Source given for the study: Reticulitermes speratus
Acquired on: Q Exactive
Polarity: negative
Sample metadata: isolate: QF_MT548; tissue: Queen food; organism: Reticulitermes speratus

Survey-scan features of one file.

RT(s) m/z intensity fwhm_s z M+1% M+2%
2890 479.7450 1.6e4 20 - - -
2890 515.7904 1.5e4 13 - - -
2890 549.7515 1.5e4 9 - - -
2890 529.8058 1.3e4 11 - - -
2890 660.7139 1.3e4 29 - - -
2890 541.7923 1.1e4 7 - - -
2890 543.7855 1.1e4 13 - - -
2890 504.7819 1.1e4 6 - - -
2890 441.7891 9.5e3 29 - - -
2890 570.7719 9.3e3 18 - - -
2891 483.8363 1.8e4 13 - - -
2891 313.9699 9.1e3 36 - - -
2903 500.7877 9.4e4 13 1 15 38
2903 557.8371 8.3e4 11 - - -
2903 469.7839 8.1e4 11 - - -
2903 511.7949 4.0e4 11 - - -
2903 498.7890 3.6e4 8 - - -
2903 539.7909 3.2e4 11 - - -
2903 497.7902 2.2e4 8 - - -
2903 555.8423 2.2e4 6 - - -
2903 553.8432 1.9e4 13 - - -
2903 537.7723 1.7e4 13 - - -
2903 463.7709 1.5e4 10 - - -
2903 467.7885 1.4e4 14 - - -
2903 465.7892 9.5e3 14 - - -
2905 236.9302 8.9e3 19 - - -
2931 469.7839 2.9e4 14 - - -
2931 500.7877 2.8e4 10 - - -
2937 451.2946 1.9e4 78 - - -
2937 409.1481 1.1e4 36 - - -
2937 423.1643 8.4e3 51 - - -
2938 557.8375 2.8e4 6 - - -
2938 469.7840 2.6e4 6 - - -
2938 500.7878 2.5e4 7 - - -
2938 511.7954 1.5e4 6 - - -
2938 502.7839 1.0e4 11 - - -
2938 355.8591 9.7e3 120 - - -
2950 557.8371 3.6e4 7 - - -
2950 469.7841 3.0e4 7 - - -
2950 511.7947 1.9e4 7 - - -
